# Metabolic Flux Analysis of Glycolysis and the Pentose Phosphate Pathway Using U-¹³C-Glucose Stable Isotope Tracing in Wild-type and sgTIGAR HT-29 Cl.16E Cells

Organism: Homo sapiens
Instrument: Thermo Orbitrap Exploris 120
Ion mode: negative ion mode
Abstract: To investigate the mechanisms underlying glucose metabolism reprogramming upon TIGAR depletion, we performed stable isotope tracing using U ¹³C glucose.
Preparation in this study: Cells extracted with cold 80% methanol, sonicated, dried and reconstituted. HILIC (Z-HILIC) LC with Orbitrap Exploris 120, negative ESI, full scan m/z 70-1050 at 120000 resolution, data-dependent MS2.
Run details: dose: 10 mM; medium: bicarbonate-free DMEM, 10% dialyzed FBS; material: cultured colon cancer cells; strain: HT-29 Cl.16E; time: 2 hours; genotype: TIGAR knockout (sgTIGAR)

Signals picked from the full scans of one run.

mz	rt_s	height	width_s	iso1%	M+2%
196.0365	354	5.9e5	2	-	-
198.9179	354	4.1e5	3	-	-
467.0913	354	2.0e5	2	18	-
469.0978	354	1.9e5	2	-	-
331.9478	354	2.3e5	3	14	-
149.0092	354	2.3e5	3	-	-
576.8051	354	1.7e5	4	-	-
86.0328	354	5.4e5	1	-	-
165.0193	354	3.0e5	2	-	-
336.8874	354	2.6e5	6	-	-
121.0295	354	2.5e5	2	-	-
203.0673	354	2.0e5	2	-	-
456.8462	355	2.5e5	6	-	-
116.9286	355	3.9e5	4	-	-
131.0260	355	2.4e5	1	-	-
132.0292	355	2.1e5	1	-	-
165.0193	355	3.8e5	2	9	-
260.8924	355	2.7e5	6	-	-
177.0225	355	2.5e5	1	-	-
173.0091	355	6.0e5	2	-	-
88.0395	355	4.2e5	1	-	-
385.0014	355	1.9e5	3	-	-
146.9660	356	3.4e5	3	-	-
178.0259	356	2.1e5	1	-	-
265.0426	356	1.3e6	3	-	-
133.0327	356	4.4e5	1	17	-
238.9104	356	2.0e5	7	-	-
175.0159	356	1.9e6	2	13	28
88.0396	356	6.9e5	2	-	-
129.0194	357	1.8e6	2	-	-
85.0295	357	1.7e6	2	-	-
112.0122	357	1.0e6	3	-	-
132.0294	357	9.2e5	2	-	-
173.0092	357	9.0e5	2	13	-
87.0362	357	7.4e5	2	-	-
114.0188	357	2.8e5	4	-	-
74.0239	357	2.4e5	2	-	-
131.0261	357	6.5e5	2	-	-
296.0565	357	5.3e5	2	-	-
72.0172	357	4.9e5	2	-	-
89.0429	357	2.8e5	2	-	-
365.5200	357	2.7e5	2	-	-
732.0476	357	1.8e5	3	28	-
73.0206	357	5.3e5	1	-	-
282.9577	357	4.8e5	6	-	-
342.8954	357	2.1e5	6	-	-
200.9546	357	1.9e5	7	-	-
119.0171	358	1.8e5	2	-	-
134.8947	358	4.0e5	2	-	-
194.9058	358	8.4e5	5	-	-
146.9660	358	5.6e5	2	-	-
362.0507	358	2.4e5	2	19	-
364.9607	358	2.4e5	6	-	-
116.9286	358	5.0e5	4	-	-
128.0354	358	2.1e5	3	-	-
143.9915	358	1.8e5	4	-	-
201.0255	359	1.8e6	14	-	-
193.0263	360	8.7e5	2	-	-
189.0514	360	8.0e5	1	-	-
195.0331	360	3.8e5	1	-	-
583.0608	360	2.2e5	2	-	-
567.0867	360	3.0e5	2	-	-
178.9727	360	3.0e5	9	-	-
750.1530	360	2.6e5	2	-	-
387.1174	360	5.0e5	3	14	-
114.0561	360	2.0e5	128	-	-
141.0170	360	1.9e6	2	-	-
89.0245	360	8.7e5	2	-	-
88.0404	360	4.5e5	2	-	-
119.0170	360	3.2e5	2	-	-
197.0398	360	3.1e5	2	-	-
545.1048	360	2.7e5	9	20	-
289.0330	360	2.2e5	2	-	-
112.0517	361	8.8e5	2	-	-
132.0303	361	7.1e5	2	-	-
280.0356	361	6.8e5	6	-	-
146.0459	361	2.1e5	8	-	-
89.0244	361	8.9e5	1	-	-
203.0866	361	5.5e5	4	-	-
668.1504	361	3.3e5	6	20	-
73.0407	361	3.1e5	2	-	-
631.1974	361	2.9e5	6	-	-
205.0739	361	2.1e5	1	-	-
145.0619	361	1.3e6	2	11	7
118.0138	361	1.3e6	3	-	-
169.0464	361	1.2e6	3	-	-
202.0788	361	9.5e5	6	13	-
646.1678	361	7.7e5	6	15	-
195.0331	361	5.8e5	2	-	-
829.2339	361	5.4e5	5	33	-
196.0364	361	5.0e5	2	-	-
73.0206	361	5.0e5	2	-	-
1012.2994	361	3.4e5	3	35	-
425.1459	361	3.2e5	4	17	-
690.2166	361	3.1e5	5	-	-
731.2568	361	3.1e5	4	27	-
192.0617	361	3.0e5	2	-	-
201.0710	361	2.9e5	7	25	-
153.0306	361	1.8e5	2	-	-
791.2780	361	1.6e6	4	25	10
169.0465	361	1.3e6	5	22	43
137.0277	361	7.6e5	4	-	-
72.9931	361	6.4e5	7	-	-
974.3437	361	5.2e5	4	34	12
548.1909	361	3.4e5	4	15	-
185.0568	362	8.7e5	1	8	13
408.0117	362	6.4e5	3	18	17
128.0353	362	5.7e5	2	-	-
813.2605	362	9.1e5	5	26	9
609.2156	362	4.6e5	4	25	-
113.0155	362	3.5e5	3	-	-
159.0775	362	3.2e5	2	-	-
134.0369	362	2.9e5	2	-	-
147.0299	362	1.9e5	11	-	-
630.1939	362	1.3e6	6	-	-
122.9853	362	7.6e5	5	-	-
195.0331	362	5.8e5	2	-	-
996.3261	362	3.7e5	5	-	-
851.2162	362	2.6e5	7	-	-
306.0766	362	1.9e5	11	-	-
118.0140	363	1.1e6	2	-	-
895.2631	363	1.9e5	7	39	-
728.1710	363	3.0e5	7	-	-
89.0244	363	7.7e5	7	-	-
73.0206	363	3.9e5	5	-	-
835.2430	363	1.8e5	7	-	-
175.0360	364	7.1e5	2	12	28
135.0403	364	3.5e5	2	17	14
246.0732	364	2.8e5	2	-	-
480.9820	364	2.3e5	4	27	-
327.0704	364	1.8e5	2	-	-
112.0517	364	8.0e5	2	-	-
712.1973	364	5.3e5	8	-	-
933.2189	364	1.7e5	6	-	-
196.0365	364	4.5e5	2	-	-
195.0332	365	4.7e5	5	-	-
204.9883	365	2.7e5	10	-	-
201.0255	365	1.9e6	11	-	-
154.0622	365	4.9e5	6	7	-
529.1309	366	5.9e5	9	21	-
116.9286	366	4.0e5	2	-	-
259.0224	366	9.6e5	4	8	-
112.0517	366	7.7e5	5	-	-
567.0869	366	2.8e5	6	16	-
551.1130	366	2.3e5	7	25	-
119.0171	366	2.2e5	4	-	-
134.0176	367	1.4e6	4	-	-
71.0139	367	1.1e6	1	-	-
489.9935	368	1.8e5	3	15	-
319.0436	368	2.4e5	2	-	-
349.0541	369	2.1e5	2	-	-
289.1154	369	2.1e5	2	18	26
196.0365	370	1.4e6	1	-	-
112.0122	370	1.0e6	1	-	-
197.0398	370	9.8e5	1	-	-
113.0155	370	8.8e5	1	-	-
236.9880	370	6.7e5	2	-	-
516.1068	370	6.5e5	2	16	15
115.0222	370	5.7e5	1	-	-
173.0092	370	5.5e5	1	-	-
87.0087	370	4.8e5	2	-	-
175.0159	370	2.5e5	1	-	-
238.9948	370	1.9e5	2	-	-
235.9916	370	1.7e5	2	-	-
216.9093	370	6.5e5	1	-	-
114.0189	370	4.9e5	1	-	-
116.0256	370	4.4e5	1	-	-
174.9374	370	1.0e6	1	-	-
134.8947	370	4.4e5	2	-	-
168.9893	370	3.3e5	3	-	-
363.0100	370	1.9e5	1	-	-
136.8917	370	1.9e5	6	-	-
116.9286	370	5.7e5	5	-	-
295.8936	370	3.1e5	2	-	-
280.0262	370	1.7e5	2	-	-
377.9935	371	6.0e5	2	-	-
336.8589	371	4.1e5	2	-	-
617.8919	371	3.8e5	2	-	-
497.9428	371	2.3e5	2	-	-
519.9243	371	2.3e5	2	-	-
79.9573	371	2.2e5	2	-	-
358.8407	371	1.9e5	2	-	-
421.9574	371	1.8e5	3	-	-
576.7565	371	1.8e5	1	-	-
179.8826	371	1.1e6	2	-	-
196.8853	371	7.4e5	2	-	-
97.9595	371	5.5e5	2	-	-
456.8080	371	3.8e5	2	-	-
176.9169	371	3.7e5	2	-	-
260.8395	371	2.7e5	1	-	-
737.8418	371	2.5e5	1	-	-
195.9269	371	2.2e5	2	-	-
236.8837	371	1.9e5	2	-	-
639.8731	371	1.9e5	2	-	-
118.9421	371	2.1e5	3	-	-
218.9052	371	2.0e5	2	-	-
594.0951	371	1.3e6	2	16	5
174.9374	371	1.2e6	1	-	-
588.0750	371	7.9e5	2	25	4
249.0381	371	4.5e5	2	-	-
243.0180	371	2.8e5	1	-	-
252.9147	371	2.5e5	2	-	-
260.8733	371	2.2e5	3	-	-
294.9934	372	8.9e5	1	7	-
112.0517	372	7.6e5	4	-	-
134.8947	372	5.6e5	2	-	-
297.0003	372	4.0e5	1	13	-
599.1119	372	3.9e5	3	22	7
593.0917	372	2.5e5	2	-	-
196.8949	372	2.1e5	3	-	-
372.9707	372	2.0e5	1	-	-
293.9972	372	1.9e5	2	-	-
299.0069	372	1.7e5	1	-	-
196.0365	372	1.4e6	1	-	-
197.0399	372	9.9e5	1	-	-
112.0122	372	9.4e5	1	-	-
115.0222	372	5.4e5	1	-	-
173.0092	372	5.3e5	1	-	-
146.0459	372	5.1e5	1	-	-
114.0189	372	4.9e5	1	-	-
200.9451	372	3.3e5	4	-	-
175.0159	372	2.8e5	1	-	-
129.0194	372	2.7e5	1	-	-
236.9880	372	7.3e5	1	-	-
282.9482	372	2.1e5	2	-	-
238.9947	372	1.7e5	1	-	-
96.9696	373	1.0e6	4	-	-
117.0104	373	7.4e5	2	-	-
137.0277	373	2.1e5	2	-	-
194.9059	373	7.5e5	2	-	-
146.9660	373	4.6e5	1	-	-
141.0170	373	1.7e6	3	-	-
282.9578	374	1.9e5	2	-	-
241.0595	374	6.0e5	3	-	-
193.0264	374	1.8e6	1	-	-
294.9935	374	1.7e5	2	-	-
259.0224	375	1.4e6	2	5	-
197.0398	375	5.3e5	1	-	-
216.0181	375	1.7e5	2	-	-
211.0013	375	2.5e5	3	-	-
647.9166	375	2.5e5	2	22	-
308.9783	375	2.0e5	4	-	-
112.0517	375	7.8e5	17	-	-
711.0225	375	5.3e5	4	42	18
803.4362	375	3.1e5	5	-	-
96.9601	376	1.4e6	3	-	-
549.9398	376	9.9e5	6	-	-
187.9957	376	9.0e5	2	-	-
614.9777	376	6.3e5	7	-	-
236.0235	376	5.4e5	2	-	-
545.9684	376	4.0e5	4	28	-
304.4705	376	2.5e5	2	-	-
508.0117	376	2.4e5	4	-	-
785.9681	376	2.1e5	2	-	-
716.0399	376	2.0e5	4	68	-
157.0357	376	2.0e5	3	-	-
158.9391	376	1.9e5	4	-	-
264.4741	376	1.8e6	4	-	-
431.0389	376	1.8e6	5	30	-
609.9609	376	1.6e6	7	27	16
115.0037	376	1.6e6	2	-	-
510.0019	376	1.2e6	5	-	-
135.0210	376	9.5e5	1	-	-
781.4559	376	8.2e5	3	62	-
591.9931	376	6.1e5	3	-	-
521.9901	376	5.3e5	4	64	-
797.4592	376	4.4e5	3	85	-
539.4496	376	3.9e5	2	60	-
265.4819	376	3.5e5	3	-	-
264.9800	376	3.4e5	4	-	-
1035.9557	376	2.5e5	4	45	-
669.9695	376	2.5e5	4	58	33
408.0114	376	2.4e5	2	-	-
260.8608	376	2.1e5	3	-	-
809.4497	376	2.0e5	2	-	-
689.0545	376	1.9e5	8	41	-
184.0102	376	1.8e5	4	-	-
712.1612	376	1.7e5	1	-	-
415.9307	376	1.7e6	4	13	18
528.4580	376	1.5e6	3	39	-
203.0866	376	9.6e5	4	-	-
541.4569	376	4.9e5	3	69	-
786.4726	376	4.6e5	3	73	-
805.9419	376	4.5e5	3	95	-
533.4751	376	4.5e5	2	33	-
265.1479	376	3.3e5	4	-	-
296.8823	376	3.2e5	4	-	-
471.0188	376	3.0e5	3	21	-
264.9759	376	2.8e5	3	-	-
135.0440	376	2.6e5	2	-	-
1040.9721	376	2.4e5	3	59	-
630.9517	376	2.1e5	4	-	-
570.9720	376	2.1e5	2	-	-
312.4639	376	1.8e5	4	56	-
202.0788	376	1.6e6	4	19	-
508.9984	376	1.3e6	5	-	-
783.9644	376	1.0e6	4	83	-
266.9824	376	7.7e5	3	23	-
197.0398	376	6.8e5	2	-	-
466.0021	376	6.4e5	4	24	17
202.0289	376	6.3e5	3	-	-
792.4439	376	5.7e5	4	86	-
590.9889	376	4.5e5	4	-	-
565.9552	376	4.1e5	4	-	-
603.9566	376	3.7e5	6	-	-
550.9417	376	2.9e5	5	-	-
615.9803	376	2.9e5	6	-	-
346.0558	376	2.6e5	4	-	-
284.9782	376	2.5e5	4	-	-
547.9444	376	2.0e5	2	-	-
626.9371	376	1.8e5	3	-	-
203.0231	377	1.2e6	4	9	-
794.9515	377	7.8e5	3	85	-
607.9244	377	4.2e5	4	26	-
567.9229	377	1.8e5	2	-	-
521.4871	377	1.8e5	2	-	-
507.9936	377	1.6e6	5	-	-
196.0365	377	8.8e5	4	-	-
538.9480	377	5.7e5	4	41	-
786.9736	377	4.4e5	3	44	-
345.0088	377	3.4e5	13	-	-
562.9060	377	3.4e5	5	-	-
278.8717	377	3.2e5	4	-	-
785.4668	377	3.2e5	4	-	-
1039.9695	377	2.5e5	4	-	-
793.9432	377	2.4e5	3	53	-
817.9364	377	1.8e5	6	-	-
447.9914	377	1.8e5	4	-	-
217.0030	377	1.6e6	7	9	-
625.9348	377	4.1e5	8	-	-
1034.9529	377	3.4e5	4	-	-
235.9737	377	2.3e5	6	-	-
808.4506	377	2.0e5	5	85	-
115.0037	378	1.1e6	2	-	-
195.0331	378	1.1e6	10	-	-
803.9362	378	2.5e5	5	91	-
192.0231	378	6.0e5	10	-	-
554.9566	378	3.6e5	6	-	-
816.9351	378	2.5e5	2	80	-
112.0121	379	8.4e5	7	-	-
196.8949	379	4.5e5	6	-	-
173.0092	379	4.3e5	11	-	-
114.0188	379	4.3e5	11	-	-
543.9444	379	2.5e5	8	-	-
129.0194	379	2.2e5	11	-	-
175.0159	379	1.9e5	11	-	-
196.0365	379	1.1e6	7	-	-
116.0256	379	3.7e5	11	-	-
197.0398	379	6.9e5	4	-	-
631.9418	379	2.4e5	9	-	-
425.0807	380	6.3e5	4	21	19
528.9739	380	3.0e5	8	-	-
229.0466	380	1.6e6	3	12	-
532.9872	380	8.7e5	9	26	9
247.0572	380	6.6e5	3	13	-
194.0298	380	4.6e5	4	-	-
168.9894	380	3.9e5	11	-	-
87.0087	380	3.6e5	11	-	-
254.9912	380	1.2e6	2	7	-
554.9691	380	2.6e5	7	24	-
261.0113	380	2.3e5	2	-	-
113.0356	380	1.9e5	3	-	-
386.0333	381	6.0e5	2	13	16
115.0222	381	4.7e5	11	-	-
88.9880	381	3.8e5	2	-	-
130.0874	381	2.9e5	111	-	-
691.9643	381	2.4e5	10	-	-
113.0155	381	7.1e5	9	-	-
194.9058	382	1.2e6	4	-	-
78.9590	382	1.1e6	3	-	-
549.9524	382	6.3e5	7	16	5
88.0404	382	1.8e5	8	-	-
88.9880	383	6.0e5	7	-	-
294.9935	383	3.3e5	6	-	-
631.9562	383	1.9e5	8	27	-
303.0834	383	8.8e5	3	15	6
96.9696	383	7.3e5	4	-	-
288.9496	383	3.0e5	7	-	-
236.9880	383	4.4e5	8	-	-
134.8947	383	3.7e5	5	-	-
187.9957	383	2.7e5	4	-	-
650.1558	383	2.1e5	3	29	19
297.0001	383	1.8e5	6	-	-
171.9106	383	3.0e5	6	-	-
141.0170	384	1.6e6	2	-	-
194.9058	384	1.5e6	2	-	-
275.0174	384	6.5e5	4	8	-
317.0991	384	4.9e5	3	17	-
89.0244	384	2.8e5	10	-	-
195.0332	384	5.9e5	3	-	-
134.8947	384	3.8e5	1	-	-
261.0728	384	1.8e6	3	10	8
115.0037	385	1.3e6	10	-	-
354.0613	385	7.0e5	3	11	13
141.0170	385	1.6e6	2	-	-
275.0885	385	4.4e5	3	14	17
194.9058	385	1.6e6	2	-	-
135.0210	385	9.1e5	18	-	-
652.1715	386	3.3e5	3	31	-
194.9058	386	1.5e6	3	-	-
